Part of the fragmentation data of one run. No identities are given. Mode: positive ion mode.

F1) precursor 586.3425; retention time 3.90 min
high (>50%): 173.0815	586.3472
mid (15-50%): 113.0658	133.0848	151.0547	155.0651	168.0375	177.1126	188.0587	188.0996	217.1059	253.1205	279.0674	290.1947	353.2063	388.1432	394.1742	442.2924	481.2461	509.3316	530.3013	584.3433

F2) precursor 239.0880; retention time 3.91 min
high (>50%): 239.0884
low (<15%): 85.0978	95.0923	109.1021	110.9725	145.0325	147.1059	150.0547	176.0654	179.0613	181.0849	196.0949	205.1153	207.0844	207.8288	215.0667	216.0766	217.0571	220.1367	226.0153	226.1827	237.1194

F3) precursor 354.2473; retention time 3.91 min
high (>50%): 103.0754	354.2465
mid (15-50%): 147.0992
low (<15%): 104.0781	112.0999	121.0713	148.0864	149.0968	191.1305	193.1414	195.0968	219.1145	223.0990	235.1582	243.1322	245.1138	283.1337	289.0852	303.1019	327.7041	337.2169	352.2656

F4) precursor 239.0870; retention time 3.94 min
high (>50%): 239.0879
low (<15%): 83.0491	89.0579	121.0985	125.0947	135.0479	154.9890	181.0832	184.0754	194.1177	198.1097	201.1627	206.0671	207.1100	210.0959	215.0315	215.0636	215.9683	219.0966	223.1760	227.2031	237.0977

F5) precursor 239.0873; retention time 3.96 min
high (>50%): 239.0876
low (<15%): 111.0394	112.0534	115.1168	133.1028	145.1017	164.1026	168.0682	172.0917	181.0884	190.0757	200.0617	202.7955	203.0645	209.0310	217.1089	217.1382	218.1001	220.1010	221.1817	229.0765	229.1006

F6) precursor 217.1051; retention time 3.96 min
high (>50%): 173.0779	217.1026
mid (15-50%): 111.0430	113.0869	128.0759	129.9771	145.1065	153.0719	154.9938	155.0690	169.8460	180.9948	181.1666	182.1627	186.0711	187.0811	195.0663	199.0355	199.1012	199.1835	200.1095	205.0608

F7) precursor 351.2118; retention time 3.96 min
high (>50%): 351.2124
low (<15%): 99.0422	132.0797	135.0755	136.0615	146.0467	174.0714	192.1010	205.1149	229.0886	231.0968	243.1814	255.1103	267.0908	275.1228	294.0984	295.0366	300.0876	317.1313	348.6887	349.1718	349.2029

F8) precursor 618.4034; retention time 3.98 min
high (>50%): 618.4053
mid (15-50%): 129.0878	133.0860
low (<15%): 85.0628	134.0885	154.0893	165.0869	183.1056	211.0967	221.1500	254.1459	259.1169	288.9190	309.1077	313.0767	372.1135	471.0347	507.6812	583.7515	604.3472	612.9590	616.4929

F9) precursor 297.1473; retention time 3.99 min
high (>50%): 87.0488	95.0883	99.0767	105.0722	125.0612	139.0715	150.0642	167.1006	190.7889	219.0753	223.1312	228.0727	237.0854	239.0905	242.2121	248.0820	257.2369	261.1400	261.1502	277.1675	278.1678	279.1899

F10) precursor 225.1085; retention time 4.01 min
high (>50%): 225.1121
mid (15-50%): 125.0969	143.0449	143.9927	161.9705	163.1059	167.0338	169.8848	185.1097	207.1041	207.1413	212.1002
low (<15%): 140.1355	165.1228	189.0959	191.1049	194.1563	206.0898	207.0812

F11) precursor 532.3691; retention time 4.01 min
high (>50%): 532.3658
mid (15-50%): 82.1061	85.9396	89.0613	116.0850	133.0799	147.0988	168.1146	175.1237	178.1074	233.0652	239.0422	241.1398	347.0462	350.7035	370.1337	377.0999	451.3682	479.3287	499.1713	517.2214	530.5251

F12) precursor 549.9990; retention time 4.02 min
high (>50%): 87.0442	115.9576	131.0673	133.0857	133.1143	167.1058	199.1184	210.1100	219.1171	221.1435	249.1196	291.0620	331.1854	358.1997	443.1368	455.1390	494.1696	526.1523	527.9960	529.9712	547.2897	547.7830

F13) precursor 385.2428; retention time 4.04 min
high (>50%): 103.0761	133.0927	147.0953
mid (15-50%): 83.0546	89.0594	97.0994	99.0503	100.0519	129.0498	149.0823	149.8186	171.1181	182.2032	191.1135	193.0641	198.1127	199.1016	205.1552	221.1485	275.1562	293.1689	309.0699

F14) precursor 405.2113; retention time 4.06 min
high (>50%): 387.1994
mid (15-50%): 94.0677	95.9004	125.0904	127.0389	139.0483	161.0764	181.1208	200.1407	221.1200	222.0402	223.1015	226.8738	227.1297	259.1590	291.1122	333.2258	382.2250	385.2131	386.2205	388.2071	403.2073

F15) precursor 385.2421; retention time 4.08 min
high (>50%): 89.0603	103.0763	133.0821
mid (15-50%): 107.0746	131.0697	147.1444	173.1288	177.1124	178.1368	180.0175	206.0929	221.1349	225.1076	251.0816	258.2317	275.2089	306.1516	310.1751	318.0918	341.2348	345.1276	383.1911

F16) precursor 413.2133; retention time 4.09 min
high (>50%): 413.2086
mid (15-50%): 106.0711	110.0947	111.9673	121.0373	143.1022	181.1180	183.0763	189.1134	200.1069	215.0987	227.0534	245.1884	253.1079	271.0955	292.1010	372.6550	381.6577	393.2434	397.0884	411.2097	411.2529

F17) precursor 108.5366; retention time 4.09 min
high (>50%): 87.0063	98.5114
mid (15-50%): 89.5068	95.9783
low (<15%): 106.5200

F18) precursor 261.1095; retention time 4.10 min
high (>50%): 261.1107
mid (15-50%): 101.0525	131.0491	140.1497	143.9904	174.0716	179.0851	196.0390	203.0310	204.0233	204.1056	211.0969	214.0939	228.0669	230.0827	236.8254	243.1599	243.1940	244.1311	247.9352	253.0951	255.0882

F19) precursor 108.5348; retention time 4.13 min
high (>50%): 98.5116
mid (15-50%): 96.0093	97.0326	98.5996

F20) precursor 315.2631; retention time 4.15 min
high (>50%): 212.2004
mid (15-50%): 213.2038	315.2632
low (<15%): 87.0841	105.0307	149.0571	155.1411	156.1413	172.0553	175.9545	189.1099	194.2174	202.0942	214.2028	226.1077	242.1226	257.1415	277.2008	294.1497	313.1642	313.2022	313.2282

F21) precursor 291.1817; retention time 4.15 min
high (>50%): 109.0646	161.0569	217.1426	268.9231	269.1351	273.1665
mid (15-50%): 121.0591	123.1171	125.0947	144.0405	157.1022	167.1085	193.0860	198.0984	199.0228	207.1357	215.1335	218.1413	227.1192	246.1573	261.1498	273.2106

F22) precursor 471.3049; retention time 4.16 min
high (>50%): 89.0611	103.0736	133.0868	147.1029	177.1069	371.2247	471.3064
mid (15-50%): 101.0585	109.1107	125.1014	135.0826	175.0749	247.0970	272.1076	325.1394	360.1552	371.3205	397.1927	411.2147	445.9032	447.2349	469.3648

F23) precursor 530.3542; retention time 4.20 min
high (>50%): 530.3509
mid (15-50%): 80.0515	89.0595	102.9781	103.0752	124.0808	133.0842	146.1016	147.1032	157.0801	159.0445	161.0967	164.1056	177.1109	212.1399	221.1366	222.1442	274.1747	331.2080	353.1321	412.9184	527.3034

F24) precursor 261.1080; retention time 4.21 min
high (>50%): 151.0758
mid (15-50%): 99.0465	105.0703	111.0732	123.0793	133.0596	151.1038	152.0803	153.1215	169.1157	190.1804	197.1167	200.1269	200.2028	215.1486	221.0552	227.1257	243.1549	252.1099
low (<15%): 207.1333	233.0841	239.8426

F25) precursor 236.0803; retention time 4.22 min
high (>50%): 236.0805
low (<15%): 111.0465	119.9900	145.0166	148.0705	155.0695	156.0741	163.0276	165.0236	167.0026	167.0360	172.0672	173.0596	174.0614	181.0389	181.0735	203.0155	203.0598	214.0851	215.0898	220.1753	229.0759

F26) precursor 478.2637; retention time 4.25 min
high (>50%): 133.0858	478.2584
mid (15-50%): 124.0854	129.0928	157.0853	164.9827	167.1088	175.0936	177.1117	183.1034	188.0999	199.1185	213.1413	236.0860	252.0909	269.1519	295.2081	322.1360	359.1154	427.1528	461.7202	476.3081

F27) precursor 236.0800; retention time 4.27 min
high (>50%): 236.0800
low (<15%): 95.0864	111.0810	116.9176	122.0343	146.0419	147.0092	155.0692	156.0798	159.0466	163.0286	172.0605	185.0218	192.0680	205.0467	213.0509	214.0781	214.0876	214.0945	222.1111	223.0660	228.0788

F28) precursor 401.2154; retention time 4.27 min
high (>50%): 401.2150
mid (15-50%): 89.0578	111.0818	123.0818	139.0809	161.0535	162.0591	169.1214	189.1091	197.0673	205.1178	227.1299	281.1899	291.0790
low (<15%): 163.0424	171.0996	236.0672	251.1885	267.1883	284.1846	363.2022	373.2688

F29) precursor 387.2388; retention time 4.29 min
high (>50%): 125.0970	129.1107	241.1400	271.2001	313.3479	363.1683	387.2375
mid (15-50%): 159.1169	177.0558	177.1352	200.1771	205.0496	207.0585	209.1519	258.1091	271.1335	313.1778	318.1554	331.2327	333.0695	345.1161	378.2940

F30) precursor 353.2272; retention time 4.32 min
high (>50%): 353.2304
mid (15-50%): 76.0355	87.0805	111.0520	121.0991	123.1162	143.0855	155.0781	181.0591	194.0485	225.1523	239.0854	255.1518	257.1243	258.0943	285.1373	289.1081	316.1270	316.2083	334.1952	337.2621	351.1823

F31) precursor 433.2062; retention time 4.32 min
high (>50%): 433.2081
mid (15-50%): 124.0985	127.1083	155.0723	161.0611	161.1192	169.0983	173.0771	174.1398	183.1065	193.0501	209.0801	217.1107	219.1438	265.1130	278.1251	293.1789	312.3248	356.2614	377.2007	386.1289	389.1797

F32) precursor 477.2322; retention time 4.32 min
high (>50%): 477.2274
mid (15-50%): 99.0463	124.0852	125.0992	155.0723	173.0778	175.1565	235.0575	245.1292	261.1339	283.1655	285.1004	287.1482	443.1916	466.2585
low (<15%): 133.0798	157.0948	199.1021	227.1642	289.2236	347.1910	474.2809

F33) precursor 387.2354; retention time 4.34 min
high (>50%): 97.0954	97.1092	101.1005	121.0985	127.1105	149.0976	163.0781	171.0945	179.0452	184.1375	190.0814	224.9823	235.1032	237.0917	239.8329	285.1105	302.1265	307.2063	330.9760	350.2238	367.2408	378.2051

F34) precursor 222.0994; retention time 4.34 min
high (>50%): 149.0236	222.0994
mid (15-50%): 87.0471	97.0680	113.0954	125.1014	143.9929	144.0406	146.0574	150.0229	152.0580	155.0640	155.0687	158.1030	163.0654	178.0571	189.0906	195.1161	196.1003	200.0703	205.0838	213.0874

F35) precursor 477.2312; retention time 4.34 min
high (>50%): 155.0690	180.1028	217.1020	221.1464	227.1267	233.0663	253.1363	271.1558	299.1039	459.2603
mid (15-50%): 93.0697	109.0978	144.0501	197.1154	215.1190	215.1233	236.0674	245.1436	259.1588	288.1664	397.2547	441.2396

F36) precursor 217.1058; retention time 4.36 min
high (>50%): 127.1085	155.0660	173.0788	217.1033
mid (15-50%): 111.0438	112.0453	139.0438	145.1140	164.0979	174.0824	183.1088	186.0878	197.0175	198.1828	201.1998
low (<15%): 202.0240

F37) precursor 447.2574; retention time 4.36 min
high (>50%): 447.2507
low (<15%): 121.1031	131.0630	140.1171	157.0851	166.0817	167.1037	180.0151	195.7639	205.0699	215.0494	233.0820	280.1049	290.1105	305.1615	315.1351	317.1675	331.0380	333.1692	371.1029	429.1808	445.3334

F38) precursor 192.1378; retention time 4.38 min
high (>50%): 97.0936	108.0933	119.0477	119.0923	133.8634	134.0728	135.0412	139.0063	167.9678	185.0182
mid (15-50%): 132.9794	136.1802	149.9672	164.1896

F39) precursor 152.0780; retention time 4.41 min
high (>50%): 105.0295	117.0445	120.0582	129.0611	135.0780	135.1034	138.0655	150.0692	152.0775
mid (15-50%): 106.0424	106.9965	149.9986

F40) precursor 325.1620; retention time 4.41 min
high (>50%): 99.0384	109.1041	117.0897	127.1127	131.0651	135.1127	143.0926	149.0749	151.0767	191.1353	195.1411	226.8617	229.1580	231.1635	256.2549	262.1532	305.1679	307.1541	308.1198	309.1610	322.8746	323.1747

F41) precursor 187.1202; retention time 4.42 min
high (>50%): 187.1195
mid (15-50%): 163.1116	169.1181
low (<15%): 75.0214	93.0391	103.0749	123.1085	125.0993	133.1008	145.1067	146.0277	146.1070	151.0768	153.0181	153.0870	162.9958	164.1147	167.0650	168.0737	170.1184	176.0866	181.1342

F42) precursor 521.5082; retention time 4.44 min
high (>50%): 123.0533	124.0804	133.0828	146.0868	221.1420
mid (15-50%): 102.0679	133.1054	164.0992	175.0751	190.0980	199.1265	211.1000	247.1254	247.9260	251.8856	278.1169	293.1723	299.1488	339.9386	343.1950	425.2237	498.4976

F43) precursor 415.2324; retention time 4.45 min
high (>50%): 415.2355
mid (15-50%): 125.0956	171.1011
low (<15%): 97.1011	126.1157	153.0945	189.1136	195.0608	227.1296	227.1645	228.1603	245.1451	262.0988	279.1209	316.1203	355.1258	357.1342	361.2356	392.6645	397.2259	413.2313	413.2600

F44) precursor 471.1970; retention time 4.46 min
high (>50%): 95.8869	124.0792	125.1171	159.0594	174.0666	196.0866	217.1094	218.1035	231.1215	239.1195	245.0733	247.1255	263.0743	277.1682	284.1885	291.1049	316.0355	331.2129	466.4995	469.2241	469.2674	471.1953

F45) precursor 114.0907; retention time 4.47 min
high (>50%): 114.0906
low (<15%): 92.9108

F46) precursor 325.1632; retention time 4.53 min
high (>50%): 93.0678	123.0797	147.0575	163.8711	179.1064	210.0902	213.1323	233.0655	238.1489	249.8106	265.0936	285.1071	291.1919	325.1642
mid (15-50%): 189.1152	191.1051	209.1290	229.1369	251.1225	285.2246	289.2878	291.2352

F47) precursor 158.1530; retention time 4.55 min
high (>50%): 158.1503
mid (15-50%): 79.0497	106.9924	113.9830	135.8346	143.0831

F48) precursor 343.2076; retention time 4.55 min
high (>50%): 211.1328	287.2123	343.2083
mid (15-50%): 108.0477	119.0879	120.0900	125.1348	163.0756	193.1197	198.1378	209.0485	218.1092	275.1067	279.1572	283.0567	296.1067	302.1440	312.1177	326.2554	327.2867	328.1995	329.2208

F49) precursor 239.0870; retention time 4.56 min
high (>50%): 239.0885
mid (15-50%): 178.1201
low (<15%): 93.0736	95.0827	109.0647	154.1069	163.0797	165.1001	167.1061	183.1140	191.1080	200.1014	203.1018	210.0846	213.0483	219.0733	222.1144	223.1169	234.0591	234.1017	235.0760	237.1623

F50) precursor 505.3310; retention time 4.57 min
high (>50%): 505.3325
mid (15-50%): 199.1269
low (<15%): 92.0848	102.0682	113.0575	135.0504	137.0654	207.0653	232.1289	235.8020	239.0901	245.1419	250.1565	279.8387	296.1445	357.1778	361.1033	389.7117	441.7369	465.2936	477.2950	481.2203

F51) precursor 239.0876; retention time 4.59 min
high (>50%): 239.0899
mid (15-50%): 81.0702	85.1052	95.0885	145.0924	159.0018	197.1012	208.1214	219.0999	221.9989
low (<15%): 80.9504	89.0618	97.9869	113.0998	149.0557	150.0670	163.0748	178.1249	210.1135	217.1095	221.1024	223.1882

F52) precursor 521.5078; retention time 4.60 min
high (>50%): 80.0532	123.0380	124.0831	133.0836	146.0951	163.1189	176.0893	177.1381	189.0362	197.1040	199.1382	209.1580	231.1336	255.0760	265.1554	285.1344	290.7914	316.1487	380.4357	498.5110	507.4846	519.2910

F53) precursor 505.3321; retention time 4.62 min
high (>50%): 111.0689	124.0803	125.0593	125.0963	133.0877	173.1080	177.1094	357.4297	505.3383
mid (15-50%): 80.0568	91.0728	155.1014	168.1124	224.1128	227.0926	230.1313	243.1541	250.7953	284.8088	285.1813	349.1907	413.7346

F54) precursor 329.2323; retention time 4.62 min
high (>50%): 93.0640	97.0623	129.0951	139.1070	153.0969	155.1095	157.1170	169.1010	175.0804	193.1636	210.0674	227.8001	243.1355	262.0602	270.2323	292.6996	293.2078	296.2164	312.2163	313.1725	313.2480	327.6791

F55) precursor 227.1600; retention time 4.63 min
high (>50%): 91.0576	95.0874	105.0765	109.0627	111.0815	128.9460	162.0041	171.1390	175.1383	176.1473	187.0027	193.1619	193.2051	194.1512	203.1117	204.0804	206.9558	211.0972	215.1047
mid (15-50%): 97.9908	151.1135	153.0305

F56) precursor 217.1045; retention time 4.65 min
high (>50%): 217.1054
mid (15-50%): 98.0833	98.9772	111.0228	129.0593	136.0943	151.9748	155.0610	155.0783	157.0202	157.9931	158.1256	166.0004	166.1003	173.0711	174.0482	176.1235	193.1304	193.1553	194.0899	202.0888
low (<15%): 156.0800

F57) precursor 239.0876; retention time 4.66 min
high (>50%): 239.0900
mid (15-50%): 82.0287
low (<15%): 89.0691	99.0819	113.0595	125.0926	129.0452	133.0113	135.1196	139.9545	141.0856	160.8191	163.0654	178.1155	179.1390	180.1322	204.1625	215.0987	216.1057	216.9569	220.0894	223.1731

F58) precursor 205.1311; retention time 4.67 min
high (>50%): 111.1086	143.1021	151.0425	151.1524	159.0818	161.0637	161.1293	162.0972	163.1111	178.1367	183.1462	189.0934	194.1067
mid (15-50%): 115.8754	135.1080	178.1129	192.0406

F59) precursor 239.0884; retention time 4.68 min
high (>50%): 239.0875
mid (15-50%): 167.1061	179.1332	199.0596	209.7822	215.0580	229.1191
low (<15%): 111.0794	138.0913	146.9902	175.0699	177.9804	178.0918	180.8614	191.2152	197.1904	203.0309	213.1093	219.9156	221.0816	221.1585	233.0778

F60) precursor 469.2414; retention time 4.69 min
high (>50%): 133.0641	237.0827	244.1221	267.2050	283.1706	348.2774	469.2405
mid (15-50%): 89.0636	123.0798	143.0666	146.0950	163.0935	219.0586	224.1454	225.1137	227.1221	242.1817	267.0523	275.1992	279.1009	327.1035	451.0904

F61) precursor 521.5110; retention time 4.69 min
high (>50%): 507.9960	519.3121
mid (15-50%): 124.0787	133.0895	177.1167	210.1192	219.1204	227.1045	236.1531	265.1672	277.1251	296.1582	307.1462	322.1074	361.1788	389.9158	395.4741	404.9747	408.2778	415.1023	439.2086	441.7118

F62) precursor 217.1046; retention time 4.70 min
high (>50%): 200.1802	217.1064
mid (15-50%): 85.1033	107.0829	129.0544	137.0421	151.9773	153.0231	155.0733	155.1352	156.1496	173.0798	173.1001	183.1060	192.9968	194.0127	194.0792	194.1207	195.8472	196.0671	199.1699	200.0958

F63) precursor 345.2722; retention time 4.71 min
high (>50%): 226.2149	345.2707
mid (15-50%): 161.0941
low (<15%): 111.0396	129.0567	145.0996	149.1017	151.1110	152.1121	155.1105	156.0999	162.9818	183.9678	187.1441	227.2127	247.1161	247.1630	292.1964	293.2133	300.2329	327.1683	343.2725

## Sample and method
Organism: Homo sapiens
Acquired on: maXis
This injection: extract: ethanol-water (1:1); method: C18 reverse phase, ESI positive, maXis Impact HD; clinical group: healthy; material: skin swab, ring finger
Title: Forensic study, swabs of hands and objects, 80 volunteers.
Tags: Forensic, Objects, Human habitat, Hands, Skin, Swab
MassIVE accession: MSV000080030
